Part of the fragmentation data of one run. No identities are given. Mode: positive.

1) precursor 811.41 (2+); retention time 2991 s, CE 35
TALL (> 25 %)	680.47,736.66,737.49
MEDIUM (5–25 %)	666.24,679.76,723.12,787.79,788.54,793.19,801.82,1065.54,1164.57,1165.62,1221.57,1222.59
SHORT (≤ 5 %)	794.08,1066.65,1166.65

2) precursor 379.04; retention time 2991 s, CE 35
TALL (> 25 %)	309.99,310.98

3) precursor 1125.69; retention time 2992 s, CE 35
TALL (> 25 %)	1066.63,1067.66
MEDIUM (5–25 %)	995.65,1106.63,1107.67

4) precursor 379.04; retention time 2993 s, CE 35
TALL (> 25 %)	309.99,310.99

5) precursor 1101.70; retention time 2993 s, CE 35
TALL (> 25 %)	485.34,647.34,665.31,1083.63
MEDIUM (5–25 %)	486.27,504.39,607.43,891.36,892.34,970.33,1043.51
SHORT (≤ 5 %)	339.10,988.49,1073.64

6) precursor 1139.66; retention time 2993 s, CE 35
TALL (> 25 %)	1081.61,1121.69
SHORT (≤ 5 %)	1010.64

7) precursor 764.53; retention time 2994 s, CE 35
TALL (> 25 %)	585.38
MEDIUM (5–25 %)	307.32,335.34,567.45,593.07,647.20,728.55,729.51,731.86,745.88,746.54
SHORT (≤ 5 %)	497.38,705.51,745.05

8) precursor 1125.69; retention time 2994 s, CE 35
TALL (> 25 %)	1066.59,1067.62,1107.73
MEDIUM (5–25 %)	995.48,996.67,1106.62
SHORT (≤ 5 %)	1039.65

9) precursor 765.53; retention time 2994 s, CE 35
TALL (> 25 %)	428.33,458.92,471.29,502.14,506.34,526.94,540.18,568.57,586.53,624.64,636.26,653.28,654.66,677.41,737.32,746.88,747.57,748.70

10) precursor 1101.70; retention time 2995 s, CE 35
TALL (> 25 %)	647.28,665.23,1083.62
MEDIUM (5–25 %)	339.27,485.25,486.23,607.25,891.37,892.37,970.46,1043.46,1073.56

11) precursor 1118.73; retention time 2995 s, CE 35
TALL (> 25 %)	586.32,819.72,910.58,1075.88,1091.72
MEDIUM (5–25 %)	719.35,736.55,763.65,781.35,877.71,881.25,928.40,962.42,1008.60,1089.46,1090.72,1099.71,1101.57

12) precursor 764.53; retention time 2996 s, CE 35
TALL (> 25 %)	585.50
MEDIUM (5–25 %)	335.27,493.47,567.50,729.31
SHORT (≤ 5 %)	353.57,662.58

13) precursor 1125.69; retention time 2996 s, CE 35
TALL (> 25 %)	1066.61,1067.65
MEDIUM (5–25 %)	995.70,1106.70,1107.69

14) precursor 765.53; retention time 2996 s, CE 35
TALL (> 25 %)	335.31,431.23,585.73,586.50,636.76,651.75,719.28
MEDIUM (5–25 %)	356.18,423.01,500.51,568.45,587.32,592.84,609.44,655.54,691.97,746.49,747.55

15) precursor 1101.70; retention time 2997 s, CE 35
TALL (> 25 %)	485.31,647.38,665.25,1083.71
MEDIUM (5–25 %)	339.21,486.36,607.45,891.39,892.27,970.45,1043.48,1073.61
SHORT (≤ 5 %)	504.14,873.38,988.54,1083.11

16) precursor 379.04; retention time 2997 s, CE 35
TALL (> 25 %)	309.99,311.01

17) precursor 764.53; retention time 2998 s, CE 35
TALL (> 25 %)	585.46
MEDIUM (5–25 %)	567.58,729.51,746.24
SHORT (≤ 5 %)	493.44

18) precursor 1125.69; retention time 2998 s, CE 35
TALL (> 25 %)	1066.69,1067.63
MEDIUM (5–25 %)	995.65,1065.96,1106.62,1107.67

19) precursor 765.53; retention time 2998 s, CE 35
TALL (> 25 %)	284.92,365.35,423.23,512.60,540.48,555.69,585.79,586.51,597.16,609.42,636.38,654.98,656.58,667.44,677.48,711.93,719.63,747.74

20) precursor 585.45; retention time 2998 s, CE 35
TALL (> 25 %)	493.41,567.41
MEDIUM (5–25 %)	333.40,341.29,355.36,433.36,461.48,473.26,475.38,487.41,489.54,501.43,503.52,511.49,515.52,529.55,543.44,549.41

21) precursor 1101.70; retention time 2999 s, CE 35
TALL (> 25 %)	647.31,665.24,1083.70
MEDIUM (5–25 %)	339.20,485.34,486.36,607.20,632.27,891.36,892.28,970.59,1043.49
SHORT (≤ 5 %)	988.49

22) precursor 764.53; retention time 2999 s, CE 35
TALL (> 25 %)	585.41
MEDIUM (5–25 %)	335.26,567.58,729.18,746.70

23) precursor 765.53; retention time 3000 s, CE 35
TALL (> 25 %)	430.04,493.38,511.88,552.60,568.74,586.43,603.57,610.64,636.26,655.44,680.51,709.56,718.95,720.54,721.82,736.80,744.28
MEDIUM (5–25 %)	251.05

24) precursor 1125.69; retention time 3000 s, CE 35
TALL (> 25 %)	1066.59,1067.65,1107.71
MEDIUM (5–25 %)	995.71,996.71,1106.63

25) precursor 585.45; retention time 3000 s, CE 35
TALL (> 25 %)	493.46,511.36,567.45
MEDIUM (5–25 %)	259.17,309.21,335.32,337.26,395.45,407.22,461.35,473.48,475.39,487.50,501.44,515.29,529.51,543.49,549.51

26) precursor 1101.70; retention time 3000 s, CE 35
TALL (> 25 %)	485.22,647.32,665.41,1083.74
MEDIUM (5–25 %)	339.24,372.11,486.14,504.30,536.24,598.37,607.12,664.77,891.37,892.42,970.67,1043.59,1073.46
SHORT (≤ 5 %)	1083.13

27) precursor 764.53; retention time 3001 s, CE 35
TALL (> 25 %)	585.43
MEDIUM (5–25 %)	333.40,335.32,493.25,567.52,581.47,607.74,711.48,729.36,737.75,747.26
SHORT (≤ 5 %)	307.33,705.50

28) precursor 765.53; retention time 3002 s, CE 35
TALL (> 25 %)	567.35,568.38,586.46,691.98,747.37
MEDIUM (5–25 %)	311.01,409.14,496.34,504.57,539.47,557.34,558.40,585.33,589.08,626.26,650.92,655.40,661.69

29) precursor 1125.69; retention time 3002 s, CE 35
TALL (> 25 %)	1066.60,1067.65
MEDIUM (5–25 %)	995.65,1106.64,1107.72

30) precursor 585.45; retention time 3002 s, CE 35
TALL (> 25 %)	493.51,511.50,567.41
MEDIUM (5–25 %)	309.37,327.15,383.43,395.44,447.21,461.36,473.43,475.44,487.32,489.28,501.38,515.22,529.36,543.45,549.47

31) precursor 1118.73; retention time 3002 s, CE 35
TALL (> 25 %)	962.51,1090.75,1091.52
MEDIUM (5–25 %)	505.74,654.31,694.01,795.60,819.49,895.98,911.00,946.52,977.20,1007.58,1008.91,1015.96,1033.90,1060.98,1074.65

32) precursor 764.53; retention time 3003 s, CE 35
TALL (> 25 %)	567.36,585.53,729.32
MEDIUM (5–25 %)	233.16,317.22,335.31,475.49,493.65,507.74,552.34,584.87,706.28,711.27,721.35,746.31
SHORT (≤ 5 %)	705.35,723.42,747.14

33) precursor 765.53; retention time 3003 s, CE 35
TALL (> 25 %)	586.25
MEDIUM (5–25 %)	366.23,409.47,461.68,507.57,513.01,547.08,572.55,636.61,637.82,655.15,671.98,673.49,690.70,730.46,747.40
SHORT (≤ 5 %)	487.37,568.65

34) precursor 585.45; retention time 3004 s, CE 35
TALL (> 25 %)	493.50,567.40
MEDIUM (5–25 %)	307.29,337.27,371.43,395.39,473.41,475.49,487.50,501.47,511.50,515.45,529.53,549.41
SHORT (≤ 5 %)	351.39,407.37,443.33,461.51

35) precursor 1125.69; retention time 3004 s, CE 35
TALL (> 25 %)	1066.61,1067.64
MEDIUM (5–25 %)	995.63,996.58,1106.64,1107.70

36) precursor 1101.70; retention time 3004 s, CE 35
TALL (> 25 %)	647.31,665.33,1083.75
MEDIUM (5–25 %)	339.11,485.33,486.26,598.43,607.37,891.53,892.32,970.32,988.56,1043.58
SHORT (≤ 5 %)	632.41

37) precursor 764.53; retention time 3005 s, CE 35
TALL (> 25 %)	585.39
MEDIUM (5–25 %)	493.40,567.54,729.41,746.84
SHORT (≤ 5 %)	335.18,475.23,637.41,723.41

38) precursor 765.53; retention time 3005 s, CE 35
TALL (> 25 %)	263.87,348.55,491.63,497.07,540.40,541.65,655.34,680.40,709.61,721.20,747.44
MEDIUM (5–25 %)	337.37,476.47,535.22,586.48,620.50,624.85,678.11

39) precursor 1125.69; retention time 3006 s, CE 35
TALL (> 25 %)	1066.64,1067.61
MEDIUM (5–25 %)	995.65,1106.67,1107.71

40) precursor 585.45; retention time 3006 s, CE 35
TALL (> 25 %)	493.39,511.52,567.45
MEDIUM (5–25 %)	307.40,335.44,337.39,355.32,369.33,461.41,473.45,475.40,483.45,487.50,489.50,501.39,515.31,529.44,549.54

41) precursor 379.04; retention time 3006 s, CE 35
TALL (> 25 %)	309.95,310.95

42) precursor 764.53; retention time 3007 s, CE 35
TALL (> 25 %)	585.36
MEDIUM (5–25 %)	335.39,493.54,567.57,729.02,747.19
SHORT (≤ 5 %)	333.26,337.42,489.37,705.53

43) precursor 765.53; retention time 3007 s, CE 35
TALL (> 25 %)	540.16,585.36,586.48,636.49,655.51
MEDIUM (5–25 %)	437.09,469.53,540.81,569.37,607.22,610.74,656.43,657.39,692.20,722.69,737.38,746.28,747.31

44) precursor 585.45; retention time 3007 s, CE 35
TALL (> 25 %)	493.52,511.44,567.38
MEDIUM (5–25 %)	213.21,285.40,335.32,337.30,369.18,395.40,473.30,475.48,487.43,489.35,501.42,503.38,515.50,529.35,549.29

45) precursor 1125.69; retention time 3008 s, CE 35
TALL (> 25 %)	1066.15,1066.75,1067.65,1106.69
MEDIUM (5–25 %)	995.73,1107.72
SHORT (≤ 5 %)	996.72,1096.67

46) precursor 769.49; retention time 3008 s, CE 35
TALL (> 25 %)	491.33,519.40

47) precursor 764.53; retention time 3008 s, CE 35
TALL (> 25 %)	585.48
MEDIUM (5–25 %)	335.46,567.62,706.76,729.18,747.12
SHORT (≤ 5 %)	352.57,435.39,723.83

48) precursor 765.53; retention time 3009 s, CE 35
TALL (> 25 %)	396.10,512.32,539.48,540.42,549.29,585.65,586.50,631.15,635.32,653.07,654.73,655.58,656.31,699.88,747.46
MEDIUM (5–25 %)	414.89,568.23,749.60

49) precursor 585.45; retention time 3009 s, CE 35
TALL (> 25 %)	475.35,493.47,511.41,567.46
MEDIUM (5–25 %)	213.27,309.19,335.41,381.22,395.41,433.32,447.38,461.37,473.59,487.48,501.46,515.26,529.48,549.50

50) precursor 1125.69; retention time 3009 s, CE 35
TALL (> 25 %)	1066.70,1067.64,1107.68
MEDIUM (5–25 %)	995.75,996.69,1065.93,1106.70
SHORT (≤ 5 %)	1039.66

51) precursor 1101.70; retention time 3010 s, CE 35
TALL (> 25 %)	485.27,647.31,665.28,1083.66
MEDIUM (5–25 %)	486.14,504.36,607.31,891.45,892.42,970.43,1043.53,1073.54

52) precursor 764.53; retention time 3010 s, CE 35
TALL (> 25 %)	585.33
MEDIUM (5–25 %)	335.34,493.59,567.45,729.49,746.60

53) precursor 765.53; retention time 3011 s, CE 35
TALL (> 25 %)	233.29,259.28,540.26,568.47,585.73,586.50,747.27
MEDIUM (5–25 %)	306.39,469.43,490.35,583.47,624.53,626.68,707.56,715.43,720.25,737.02,748.00

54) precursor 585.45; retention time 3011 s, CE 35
TALL (> 25 %)	475.44,493.48,511.39,567.43
MEDIUM (5–25 %)	307.36,309.37,335.27,337.26,339.29,433.38,457.35,461.30,473.38,487.32,497.36,501.42,515.46,529.45

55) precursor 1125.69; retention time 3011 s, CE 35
TALL (> 25 %)	1066.70,1067.64
MEDIUM (5–25 %)	995.62,1065.99,1106.64,1107.75
SHORT (≤ 5 %)	996.70

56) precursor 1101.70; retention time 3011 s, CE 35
TALL (> 25 %)	647.24,665.22,1083.58
MEDIUM (5–25 %)	339.23,485.30,486.33,504.29,607.41,632.18,891.51,892.43,970.44,1043.39,1073.61
SHORT (≤ 5 %)	536.08,598.31

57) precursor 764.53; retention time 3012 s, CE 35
TALL (> 25 %)	585.41
MEDIUM (5–25 %)	335.49,463.12,493.45,567.62,652.54,723.62,729.41
SHORT (≤ 5 %)	261.18,365.33,395.28,746.18

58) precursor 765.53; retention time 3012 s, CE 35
TALL (> 25 %)	585.89,586.61,655.44,681.32
MEDIUM (5–25 %)	249.15,404.59,432.13,462.36,511.94,583.63,601.61,610.16,611.51,645.64,647.78,674.39,719.57,730.31

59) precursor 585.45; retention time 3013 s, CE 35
TALL (> 25 %)	493.44,567.42
MEDIUM (5–25 %)	307.27,309.22,337.33,355.27,461.53,473.31,475.55,487.41,489.28,501.39,511.49,515.42,529.39,549.41
SHORT (≤ 5 %)	389.38,423.43

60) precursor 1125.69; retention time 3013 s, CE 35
TALL (> 25 %)	1066.78,1067.68,1107.65
MEDIUM (5–25 %)	995.78,996.68,1066.07,1106.63
SHORT (≤ 5 %)	1039.69,1096.58,1097.66

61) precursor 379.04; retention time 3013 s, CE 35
TALL (> 25 %)	310.01,310.99

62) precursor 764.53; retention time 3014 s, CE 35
TALL (> 25 %)	585.45
MEDIUM (5–25 %)	337.32,475.52,501.75,567.18,705.99,729.23,745.41,746.66,747.41
SHORT (≤ 5 %)	335.42,431.61

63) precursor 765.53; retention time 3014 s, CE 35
TALL (> 25 %)	540.23,585.56,586.54,636.61
MEDIUM (5–25 %)	304.95,512.70,522.74,558.46,609.75,623.98,626.53,655.49,694.80,708.55,736.82,738.30,747.62,748.60

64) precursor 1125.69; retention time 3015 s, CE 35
TALL (> 25 %)	1066.61,1067.65
MEDIUM (5–25 %)	995.67,996.58,1106.64,1107.67
SHORT (≤ 5 %)	1038.58

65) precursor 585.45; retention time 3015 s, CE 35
TALL (> 25 %)	475.46,493.43,567.52
MEDIUM (5–25 %)	213.17,215.29,309.32,337.40,341.42,395.42,461.35,473.36,489.51,501.48,511.41,515.21,529.39,549.58
SHORT (≤ 5 %)	369.35

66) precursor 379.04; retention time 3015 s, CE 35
TALL (> 25 %)	309.93,310.96

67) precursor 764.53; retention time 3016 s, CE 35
TALL (> 25 %)	585.57
MEDIUM (5–25 %)	307.19,493.50,515.55,567.55,711.31,729.27,746.79
SHORT (≤ 5 %)	333.16,723.59

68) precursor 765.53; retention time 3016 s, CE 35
TALL (> 25 %)	512.13,530.57,585.63,586.49,609.36,610.32,705.68,747.50
MEDIUM (5–25 %)	496.77,500.21,503.17,527.64,626.52,667.47,696.72,708.46,719.43,730.50

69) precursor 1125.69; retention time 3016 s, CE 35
TALL (> 25 %)	1066.63,1067.67
MEDIUM (5–25 %)	995.69,1106.65,1107.75

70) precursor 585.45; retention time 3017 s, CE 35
TALL (> 25 %)	493.44,511.44,567.47
MEDIUM (5–25 %)	241.23,281.38,335.33,337.27,369.43,395.42,409.44,423.45,461.35,475.40,487.53,501.40,515.39,529.47,549.60

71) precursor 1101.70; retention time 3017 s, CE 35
TALL (> 25 %)	485.32,647.41,665.33,1083.60
MEDIUM (5–25 %)	486.41,504.35,598.33,607.34,891.61,1043.40
SHORT (≤ 5 %)	632.27,892.56,970.33,988.44,1073.43

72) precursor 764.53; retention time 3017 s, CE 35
TALL (> 25 %)	585.47
MEDIUM (5–25 %)	487.18,515.56,567.47,706.65,723.44,729.48,746.45
SHORT (≤ 5 %)	309.51,493.11,623.37,636.67,747.35

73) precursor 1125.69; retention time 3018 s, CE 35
TALL (> 25 %)	1066.63,1067.67,1107.66
MEDIUM (5–25 %)	995.79,996.64,1106.68

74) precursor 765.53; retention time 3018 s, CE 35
TALL (> 25 %)	586.54,655.73,736.64
MEDIUM (5–25 %)	335.48,378.27,410.19,419.61,535.74,539.88,549.53,568.64,590.88,603.56,619.50,637.25,655.04,681.59,730.37
